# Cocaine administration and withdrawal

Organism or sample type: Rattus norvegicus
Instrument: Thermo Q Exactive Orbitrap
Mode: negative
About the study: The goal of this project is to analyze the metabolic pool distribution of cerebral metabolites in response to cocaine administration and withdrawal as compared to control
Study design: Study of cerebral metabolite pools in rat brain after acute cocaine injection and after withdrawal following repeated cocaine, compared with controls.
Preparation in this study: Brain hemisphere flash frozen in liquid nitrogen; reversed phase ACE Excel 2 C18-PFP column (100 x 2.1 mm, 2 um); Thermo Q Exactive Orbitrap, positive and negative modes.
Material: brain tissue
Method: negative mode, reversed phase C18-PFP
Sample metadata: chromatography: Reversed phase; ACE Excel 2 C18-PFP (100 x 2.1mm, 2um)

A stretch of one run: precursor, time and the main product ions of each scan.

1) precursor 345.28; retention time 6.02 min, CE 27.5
{313.31, 100},{314.22, 22},{331.32, 5}

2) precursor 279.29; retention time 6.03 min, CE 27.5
{259.32, 5},{261.15, 100},{262.31, 17},{279.18, 7}

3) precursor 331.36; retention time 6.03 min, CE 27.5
{313.30, 100},{314.29, 17}

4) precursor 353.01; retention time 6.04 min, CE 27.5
{110.95, 5},{179.21, 4},{220.96, 7},{264.12, 5},{265.19, 6},{277.15, 4},{278.35, 5},{279.33, 11}
{295.21, 11},{296.12, 6},{309.25, 10},{310.31, 5},{320.32, 8},{321.27, 11},{324.32, 16},{325.31, 15}
{334.25, 12},{335.44, 21},{336.23, 71},{337.22, 100},{338.33, 34},{339.01, 6},{347.46, 10}

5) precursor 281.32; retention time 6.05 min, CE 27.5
{237.29, 6},{248.04, 5},{262.21, 100},{263.11, 41},{264.07, 6},{281.28, 37}

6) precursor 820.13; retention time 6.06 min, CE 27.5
{673.44, 27},{698.88, 11},{699.49, 100},{700.57, 16},{743.37, 18},{758.48, 51}

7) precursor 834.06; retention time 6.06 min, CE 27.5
{699.79, 36},{700.63, 100},{701.63, 44},{702.67, 15},{741.55, 15},{742.63, 94},{743.62, 35},{744.62, 12}

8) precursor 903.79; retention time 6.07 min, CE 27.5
{565.77, 3},{641.77, 3},{693.11, 5},{742.77, 3},{755.09, 9},{756.54, 10},{769.00, 5},{769.84, 24}
{770.75, 26},{771.74, 13},{772.51, 4},{782.52, 3},{814.36, 11},{821.21, 9},{827.92, 4},{832.11, 9}
{833.22, 2},{834.41, 3},{838.73, 3},{857.89, 3},{872.26, 3},{874.64, 4},{881.31, 4},{886.69, 11}
{887.64, 15},{888.55, 8},{889.70, 7},{903.68, 100}

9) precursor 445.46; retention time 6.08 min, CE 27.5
{191.06, 10},{295.26, 5},{313.26, 100},{314.30, 21},{415.38, 33},{416.40, 11},{427.48, 13},{428.40, 5}

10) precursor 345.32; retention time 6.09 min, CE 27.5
{313.27, 100},{314.35, 19},{331.23, 5}

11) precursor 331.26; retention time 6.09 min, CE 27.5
{313.33, 100},{314.31, 21},{331.27, 5}

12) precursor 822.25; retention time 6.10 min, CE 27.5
{419.21, 5},{673.50, 27},{674.57, 12},{699.50, 100},{700.48, 63},{701.36, 8},{743.40, 15},{744.42, 7}
{758.45, 51},{759.54, 24}

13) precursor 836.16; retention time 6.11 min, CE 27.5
{673.45, 26},{699.46, 100},{700.49, 17},{702.58, 4},{743.40, 10},{744.63, 6},{758.45, 47},{759.54, 8}

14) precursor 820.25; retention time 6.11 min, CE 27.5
{419.33, 4},{673.41, 23},{699.47, 100},{700.44, 15},{743.42, 16},{758.49, 49}

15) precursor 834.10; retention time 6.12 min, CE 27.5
{697.48, 4},{699.59, 28},{700.69, 100},{701.65, 44},{702.66, 10},{741.90, 28},{742.73, 99},{743.68, 37}
{744.73, 14}

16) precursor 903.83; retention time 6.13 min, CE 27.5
{424.39, 3},{693.21, 6},{707.45, 3},{727.47, 3},{740.87, 3},{744.28, 3},{754.95, 7},{756.58, 7}
{769.67, 23},{770.69, 18},{771.74, 17},{782.75, 7},{802.11, 8},{814.33, 11},{816.49, 3},{822.09, 5}
{826.60, 6},{832.04, 5},{833.07, 5},{836.42, 3},{839.62, 8},{858.37, 5},{873.75, 3},{886.83, 7}
{887.75, 10},{888.67, 28},{889.48, 5},{903.64, 100}

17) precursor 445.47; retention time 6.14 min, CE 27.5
{191.05, 10},{295.23, 4},{313.30, 100},{314.25, 20},{415.30, 31},{416.46, 12},{427.40, 13},{428.44, 4}

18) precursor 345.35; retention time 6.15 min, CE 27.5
{313.30, 100},{314.26, 13}

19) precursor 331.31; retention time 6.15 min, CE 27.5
{313.29, 100},{314.33, 21}

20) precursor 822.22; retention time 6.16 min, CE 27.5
{419.26, 4},{673.50, 26},{674.52, 9},{699.50, 100},{700.42, 47},{701.49, 5},{743.46, 16},{744.45, 6}
{758.51, 49},{759.51, 19}

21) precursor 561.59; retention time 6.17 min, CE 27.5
{281.22, 100},{282.31, 9},{297.30, 37},{428.48, 7}

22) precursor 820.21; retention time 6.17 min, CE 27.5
{673.49, 23},{697.42, 5},{699.51, 100},{700.44, 14},{743.33, 16},{757.88, 6},{758.58, 43}

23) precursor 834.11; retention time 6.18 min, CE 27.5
{281.19, 4},{391.26, 4},{697.38, 7},{699.58, 24},{700.62, 100},{701.61, 42},{702.61, 11},{741.84, 24}
{742.65, 92},{743.65, 39},{744.85, 13},{770.58, 6}

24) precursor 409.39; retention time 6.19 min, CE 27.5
{335.24, 100},{336.26, 26},{352.26, 4},{391.34, 9},{392.42, 5}

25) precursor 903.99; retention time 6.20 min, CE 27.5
{651.48, 4},{710.17, 3},{739.51, 7},{740.64, 9},{741.75, 3},{742.50, 3},{755.41, 4},{756.69, 24}
{770.07, 5},{770.71, 16},{771.78, 6},{772.78, 3},{777.37, 5},{781.70, 5},{782.71, 6},{816.14, 5}
{831.87, 6},{840.65, 3},{842.83, 6},{848.27, 3},{872.13, 4},{886.08, 4},{886.78, 5},{887.77, 13}
{888.74, 11},{889.65, 10},{890.36, 3},{903.64, 100}

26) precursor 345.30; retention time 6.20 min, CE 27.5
{313.35, 100},{314.31, 14}

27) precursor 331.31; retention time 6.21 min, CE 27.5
{313.27, 100},{314.27, 23},{331.24, 5}

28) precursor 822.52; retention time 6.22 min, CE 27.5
{659.56, 100},{660.56, 35},{673.48, 8},{674.51, 20},{699.57, 35},{700.51, 79},{701.47, 17},{731.57, 5}
{743.47, 6},{744.42, 12},{758.69, 17},{759.48, 36}

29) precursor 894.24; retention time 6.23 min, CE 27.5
{567.18, 4},{746.91, 8},{747.58, 19},{760.60, 4},{771.52, 8},{772.67, 7},{773.45, 15},{816.80, 5}
{817.59, 5},{818.34, 7},{830.56, 5},{832.51, 100}

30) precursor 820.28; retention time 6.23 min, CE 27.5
{659.55, 5},{673.41, 23},{699.47, 100},{700.61, 8},{743.38, 13},{758.53, 48}

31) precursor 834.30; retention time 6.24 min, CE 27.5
{241.04, 22},{253.28, 22},{281.38, 46},{282.26, 12},{297.05, 15},{389.23, 21},{390.30, 6},{391.26, 5}
{417.23, 45},{418.26, 9},{551.30, 47},{552.29, 11},{553.34, 8},{579.30, 79},{580.38, 22},{597.40, 12}
{697.85, 5},{698.49, 10},{699.66, 32},{700.67, 89},{701.61, 46},{702.67, 9},{711.61, 7},{741.65, 24}
{742.66, 100},{743.63, 34},{744.77, 11},{770.52, 7}

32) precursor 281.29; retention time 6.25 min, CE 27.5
{111.01, 4},{135.08, 4},{195.68, 4},{218.99, 6},{236.24, 7},{237.04, 5},{248.14, 8},{250.20, 5}
{262.49, 25},{263.23, 100},{264.16, 15},{281.27, 80}

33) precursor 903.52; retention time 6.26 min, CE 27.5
{584.91, 14},{599.02, 10},{625.19, 9},{688.82, 38},{693.23, 11},{722.43, 13},{738.06, 9},{739.44, 71}
{740.54, 30},{741.67, 26},{755.53, 10},{756.50, 15},{768.83, 9},{769.67, 19},{770.86, 16},{802.99, 21}
{828.79, 10},{829.43, 10},{830.49, 24},{840.33, 17},{842.27, 16},{859.45, 11},{860.62, 10},{871.08, 15}
{873.05, 15},{887.60, 15},{889.88, 10},{903.63, 100}

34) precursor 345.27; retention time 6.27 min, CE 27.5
{313.22, 100},{314.22, 23},{331.27, 5}

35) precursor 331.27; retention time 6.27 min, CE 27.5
{313.24, 100},{314.39, 23},{331.24, 5}

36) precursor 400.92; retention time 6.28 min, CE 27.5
{294.90, 86},{296.00, 4},{400.81, 100}

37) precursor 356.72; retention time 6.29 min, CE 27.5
{294.90, 100},{310.92, 14},{311.90, 23},{312.67, 71},{333.61, 6},{337.03, 8}

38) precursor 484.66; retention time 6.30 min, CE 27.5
{400.94, 5},{440.81, 100}

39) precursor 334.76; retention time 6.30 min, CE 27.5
{294.92, 100}

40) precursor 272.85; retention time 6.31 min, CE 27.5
{228.85, 100}

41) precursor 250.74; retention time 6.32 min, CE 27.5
{189.02, 14},{205.49, 10},{206.67, 100},{223.05, 5},{232.82, 5}

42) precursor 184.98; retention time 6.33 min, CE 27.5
{69.08, 7},{89.07, 37},{97.01, 11},{101.08, 6},{114.69, 5},{122.89, 12},{138.42, 4},{140.94, 24}
{153.20, 6},{166.93, 100},{169.03, 7},{185.24, 35}

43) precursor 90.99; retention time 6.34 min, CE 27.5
{58.93, 3},{70.98, 3},{89.02, 3},{90.98, 100}

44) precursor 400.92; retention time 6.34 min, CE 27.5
{294.92, 89},{295.93, 4},{356.94, 5},{378.02, 17},{382.89, 9},{400.87, 100}

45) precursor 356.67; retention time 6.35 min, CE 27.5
{285.10, 4},{295.04, 43},{310.07, 6},{311.00, 7},{312.55, 100},{313.49, 6},{325.92, 4},{326.87, 4}
{333.85, 16},{336.97, 16},{337.77, 5},{338.87, 75},{342.94, 5},{343.55, 12},{346.76, 36},{347.60, 19}
{348.49, 6}

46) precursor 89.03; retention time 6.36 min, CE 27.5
{88.10, 9},{89.00, 100}

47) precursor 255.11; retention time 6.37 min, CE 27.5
{232.99, 8},{236.80, 100},{254.98, 15}

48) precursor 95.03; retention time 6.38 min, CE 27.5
{93.92, 7},{94.97, 100}

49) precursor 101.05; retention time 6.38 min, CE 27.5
{56.99, 13},{72.88, 1},{100.90, 100}

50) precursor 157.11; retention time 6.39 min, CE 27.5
{87.12, 1},{94.92, 1},{109.12, 1},{110.95, 3},{112.12, 1},{113.07, 9},{116.87, 1},{128.06, 1}
{138.86, 6},{139.98, 2},{157.07, 100}

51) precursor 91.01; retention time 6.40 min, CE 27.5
{58.97, 6},{71.03, 7},{88.89, 1},{90.90, 100}
